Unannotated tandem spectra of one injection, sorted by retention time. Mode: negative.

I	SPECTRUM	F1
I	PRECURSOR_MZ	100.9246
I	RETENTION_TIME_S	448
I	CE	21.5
100.9644 <1>
100.9322 <100>
100.9247 <22>
99.9244 <27>

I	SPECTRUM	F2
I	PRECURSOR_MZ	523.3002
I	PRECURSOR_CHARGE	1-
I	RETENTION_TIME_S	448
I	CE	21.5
477.2937 <18>
387.4565 <3>
163.0325 <100>
68.9747 <30>
68.9704 <36>

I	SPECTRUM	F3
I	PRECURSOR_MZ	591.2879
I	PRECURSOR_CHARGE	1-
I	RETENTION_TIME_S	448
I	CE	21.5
112.9842 <100>
68.9942 <12>

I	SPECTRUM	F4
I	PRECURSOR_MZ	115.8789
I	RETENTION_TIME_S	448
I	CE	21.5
115.8785 <6>
99.9243 <100>
70.7870 <12>

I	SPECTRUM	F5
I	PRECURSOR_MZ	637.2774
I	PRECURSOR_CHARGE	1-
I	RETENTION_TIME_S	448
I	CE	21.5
158.9745 <100>
115.9194 <47>
100.9323 <20>
71.0188 <9>

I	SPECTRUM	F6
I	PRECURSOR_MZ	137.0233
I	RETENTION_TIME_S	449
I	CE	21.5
137.0234 <69>
116.9383 <7>
108.0209 <6>
93.0332 <100>

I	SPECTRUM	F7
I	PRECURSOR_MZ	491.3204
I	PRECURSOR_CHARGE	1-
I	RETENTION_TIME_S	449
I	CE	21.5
491.3200 <100>
193.9262 <1>
163.0328 <2>
96.9587 <1>
70.9518 <1>
70.9476 <1>

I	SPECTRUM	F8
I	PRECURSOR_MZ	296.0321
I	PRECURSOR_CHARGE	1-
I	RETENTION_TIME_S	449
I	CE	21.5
296.0321 <100>
250.0538 <2>
203.0878 <2>
178.0412 <2>
108.1247 <1>
73.1073 <1>

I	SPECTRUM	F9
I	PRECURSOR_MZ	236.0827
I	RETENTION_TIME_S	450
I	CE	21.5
236.0850 <14>
178.0402 <100>
176.0245 <54>
174.0083 <17>
145.9300 <12>
125.1627 <8>
115.0939 <9>
107.9256 <13>
103.9186 <34>
91.9300 <15>

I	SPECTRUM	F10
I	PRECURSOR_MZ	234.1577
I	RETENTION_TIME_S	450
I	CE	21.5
234.1577 <100>
152.9016 <4>
145.0152 <4>
71.9332 <5>

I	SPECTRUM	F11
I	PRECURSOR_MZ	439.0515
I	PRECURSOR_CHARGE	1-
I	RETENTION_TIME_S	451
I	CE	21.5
325.1156 <3>
325.0588 <100>
163.0325 <7>
112.9843 <85>
68.9942 <7>

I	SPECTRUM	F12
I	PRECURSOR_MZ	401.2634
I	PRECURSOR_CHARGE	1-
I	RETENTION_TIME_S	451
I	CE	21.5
401.2633 <100>
375.7275 <1>
373.2680 <17>
355.2272 <2>
310.8006 <1>
283.7805 <4>
241.2966 <1>
199.8502 <1>
197.2482 <1>
163.0326 <26>
162.0253 <2>
147.0553 <4>
86.9580 <1>
77.9224 <1>

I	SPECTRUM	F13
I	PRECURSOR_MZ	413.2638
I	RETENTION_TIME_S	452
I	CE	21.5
413.2630 <100>
385.2688 <19>
369.1744 <3>
214.2473 <2>
207.8023 <2>
194.0141 <5>
163.0325 <44>
162.0250 <4>
147.0548 <3>

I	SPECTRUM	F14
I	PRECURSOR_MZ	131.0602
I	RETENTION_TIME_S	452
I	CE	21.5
131.0603 <100>
113.9249 <99>
99.9245 <24>
98.9376 <6>
87.0436 <11>
68.9901 <45>
68.9859 <21>

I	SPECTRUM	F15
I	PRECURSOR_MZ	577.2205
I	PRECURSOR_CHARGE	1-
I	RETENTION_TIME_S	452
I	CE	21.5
262.9585 <4>
246.9637 <100>
163.0327 <4>
115.9193 <14>
100.9322 <3>

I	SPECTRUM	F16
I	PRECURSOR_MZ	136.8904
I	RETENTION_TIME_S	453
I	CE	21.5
136.8906 <100>
93.0331 <20>
62.0795 <1>
59.8923 <1>
53.9657 <1>

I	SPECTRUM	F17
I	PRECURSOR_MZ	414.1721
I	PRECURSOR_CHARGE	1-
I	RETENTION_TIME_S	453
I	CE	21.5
386.2701 <16>
369.1742 <100>
164.0358 <5>
163.0320 <16>
144.9219 <36>
115.9191 <29>
105.8536 <5>
100.9320 <17>
99.9243 <57>

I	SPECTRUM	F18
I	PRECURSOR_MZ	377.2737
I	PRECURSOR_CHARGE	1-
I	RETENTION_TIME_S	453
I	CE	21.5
377.2730 <100>
310.1143 <2>
154.4898 <1>
89.8396 <1>
86.8561 <1>
85.8062 <1>
70.6148 <3>
70.6106 <5>
59.7357 <1>
57.7019 <1>

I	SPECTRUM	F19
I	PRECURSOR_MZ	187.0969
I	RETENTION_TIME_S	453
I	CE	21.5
187.0969 <100>
169.0854 <3>
159.8927 <23>
158.8919 <16>
143.8973 <14>
142.8972 <11>
136.1638 <3>
125.0959 <36>
115.9197 <3>
113.9249 <7>
99.9242 <4>
70.9866 <13>
59.0123 <3>

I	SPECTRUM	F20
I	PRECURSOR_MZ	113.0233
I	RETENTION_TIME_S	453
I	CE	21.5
68.9943 <100>

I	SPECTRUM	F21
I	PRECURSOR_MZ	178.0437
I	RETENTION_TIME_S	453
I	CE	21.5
178.0433 <100>
162.8890 <4>
162.0247 <60>
161.8871 <5>
146.0469 <7>
145.0396 <4>
134.9869 <10>
134.8745 <9>
84.9891 <6>
70.9129 <3>

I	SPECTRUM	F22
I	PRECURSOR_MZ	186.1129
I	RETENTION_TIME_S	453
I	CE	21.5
186.1126 <100>
169.0484 <4>
158.8920 <20>
142.8967 <16>
125.0958 <56>
109.0625 <4>

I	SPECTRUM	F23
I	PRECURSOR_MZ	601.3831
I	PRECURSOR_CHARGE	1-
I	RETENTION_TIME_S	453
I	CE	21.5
601.3820 <4>
163.0325 <100>

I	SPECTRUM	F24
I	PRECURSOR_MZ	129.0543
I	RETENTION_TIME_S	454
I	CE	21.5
129.0544 <38>
117.9228 <17>
115.9193 <19>
99.9243 <100>
85.0279 <38>
84.9837 <43>
84.9370 <26>
64.9204 <18>

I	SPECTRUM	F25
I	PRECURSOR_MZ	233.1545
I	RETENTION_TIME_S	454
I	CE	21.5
233.1542 <100>
163.0317 <1>
83.0486 <1>
70.8786 <4>

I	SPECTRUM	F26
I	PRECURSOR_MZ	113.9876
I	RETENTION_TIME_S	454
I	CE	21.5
113.9877 <15>
97.9298 <63>
69.9976 <87>
68.9942 <100>

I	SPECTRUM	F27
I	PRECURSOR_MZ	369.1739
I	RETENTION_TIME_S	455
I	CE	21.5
369.1731 <100>
347.7365 <2>
295.1807 <6>
233.1653 <5>
189.8559 <2>
170.7934 <2>
116.9272 <8>
94.9386 <2>
54.9165 <1>

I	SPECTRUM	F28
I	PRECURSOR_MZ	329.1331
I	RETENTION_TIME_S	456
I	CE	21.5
329.1314 <5>
238.8312 <5>
165.9774 <5>
163.0325 <100>
126.8571 <4>
110.8561 <3>
86.9366 <4>
53.0052 <4>

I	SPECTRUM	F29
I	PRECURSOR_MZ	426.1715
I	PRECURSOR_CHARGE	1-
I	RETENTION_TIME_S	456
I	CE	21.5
395.9725 <11>
381.1734 <100>
262.9540 <19>
261.9510 <11>
252.1241 <9>
248.0688 <9>
212.7744 <10>
144.9224 <37>
136.0388 <9>
115.9191 <46>
100.9322 <17>
99.9244 <67>
70.9512 <35>
70.9470 <18>
58.0239 <8>

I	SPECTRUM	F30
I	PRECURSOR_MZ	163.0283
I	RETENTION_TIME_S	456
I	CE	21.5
119.0486 <28>
118.9911 <30>
118.9229 <36>
116.9271 <16>
101.9225 <13>
81.0775 <8>
78.9835 <7>
69.0831 <84>
69.0789 <100>
67.9267 <7>
56.0153 <7>
55.9324 <7>
54.9243 <7>

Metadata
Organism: Solanum lycopersicum
Acquired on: Thermo Q Exactive Plus Orbitrap
Preparation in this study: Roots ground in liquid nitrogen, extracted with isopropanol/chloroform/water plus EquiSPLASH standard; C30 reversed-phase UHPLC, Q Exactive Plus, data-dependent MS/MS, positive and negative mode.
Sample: material: roots; strain: Moneymaker; method: C30 reversed phase, negative mode; treatment: control (no waterlogging); extract: isopropanol/chloroform/methanol lipid extraction
Dataset: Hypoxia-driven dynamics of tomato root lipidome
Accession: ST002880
